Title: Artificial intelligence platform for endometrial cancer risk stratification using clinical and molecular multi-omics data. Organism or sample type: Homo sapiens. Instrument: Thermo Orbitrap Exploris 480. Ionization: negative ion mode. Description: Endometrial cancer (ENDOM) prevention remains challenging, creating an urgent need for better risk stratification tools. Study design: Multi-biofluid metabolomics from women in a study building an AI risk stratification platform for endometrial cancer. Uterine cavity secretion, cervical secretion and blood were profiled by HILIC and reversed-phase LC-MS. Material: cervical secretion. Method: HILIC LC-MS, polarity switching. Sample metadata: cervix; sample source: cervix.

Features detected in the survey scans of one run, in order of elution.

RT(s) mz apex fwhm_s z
93 230.067 4.1e5 19 -
93 266.151 3.8e5 34 -
93 828.515 3.6e5 9 -
93 140.035 3.2e5 41 -
93 183.064 3.1e5 8 -
93 166.059 2.7e5 11 -
93 175.025 2.6e5 5 -
93 118.933 2.3e5 5 -
93 277.013 2.2e5 11 -
93 86.025 8.3e5 88 -
93 116.051 7.4e5 13 -
93 552.273 6.4e5 16 -
93 888.571 4.4e5 15 -
93 238.080 4.2e5 19 -
93 142.087 3.8e5 22 -
93 82.947 3.6e5 8 -
93 254.623 3.5e5 11 -
93 540.435 3.3e5 19 -
93 269.140 3.2e5 9 -
93 178.018 3.1e5 14 -
93 122.025 2.9e5 25 -
93 98.939 2.9e5 23 -
93 177.982 2.8e5 10 -
93 123.020 2.5e5 8 -
94 240.124 7.4e5 34 -
94 303.233 6.9e5 27 -
94 777.562 5.6e5 15 -
94 521.421 5.1e5 19 -
94 484.328 3.7e5 8 -
94 327.233 3.5e5 13 -
94 527.323 3.2e5 11 -
94 620.500 3.0e5 11 -
94 139.015 2.9e5 26 -
94 399.133 2.2e5 5 -
94 99.009 1.6e6 18 -
94 270.075 1.5e6 14 -
94 96.977 8.5e5 15 -
94 854.624 3.5e5 13 -
94 280.122 3.2e5 27 -
94 256.119 2.9e5 7 -
94 736.529 2.9e5 9 -
94 112.955 2.8e5 7 -
94 114.056 2.8e5 12 -
94 219.007 2.6e5 15 -
94 221.024 2.2e5 4 -
95 180.034 2.4e6 16 -
95 115.921 2.4e6 33 -
95 263.107 1.3e6 23 -
95 226.028 1.0e6 15 -
95 594.483 8.5e5 24 -
95 141.031 5.2e5 9 -
95 139.051 3.5e5 20 -
95 780.589 3.2e5 7 -
95 204.052 3.0e5 19 -
95 820.584 2.2e5 8 -
96 237.077 2.9e6 49 -
96 210.054 1.5e6 15 -
96 867.595 1.3e6 13 -
96 184.037 8.8e5 9 -
96 778.575 8.2e5 15 -
96 298.024 4.4e5 54 -
96 529.277 3.5e5 26 -
96 133.051 3.4e5 15 -
96 930.621 3.2e5 17 -
96 95.980 2.9e5 14 -
96 286.049 2.6e5 12 -
96 158.061 2.2e5 14 -
96 213.186 2.2e5 5 -
97 131.071 2.1e6 44 -
97 227.042 9.9e5 10 -
97 159.103 8.0e5 15 -
97 225.150 6.2e5 15 -
97 139.982 4.0e5 18 -
97 173.009 3.9e5 17 -
97 332.091 3.8e5 21 -
97 997.663 2.8e5 7 -
97 343.232 2.7e5 38 -
97 993.634 2.7e5 9 -
97 138.020 2.4e5 34 -
97 122.970 2.2e5 13 -
97 794.570 1.4e6 13 1
97 464.278 4.3e5 24 -
97 161.046 4.3e5 34 -
97 243.056 2.9e5 14 -
97 156.067 2.6e5 36 -
97 172.098 2.1e5 7 -
97 201.150 2.1e5 6 -
97 947.582 2.0e5 8 -
97 948.592 2.0e5 5 -
97 82.030 2.0e5 6 -
97 176.072 1.9e5 5 -
98 866.590 2.3e6 19 -
98 792.553 1.2e6 20 1
98 528.273 8.2e5 48 -
98 213.012 3.5e5 16 -
98 535.401 2.8e5 16 -
98 804.516 2.7e5 9 -
98 80.280 2.4e5 10 -
98 227.068 2.2e5 9 -
98 123.934 2.3e5 15 -
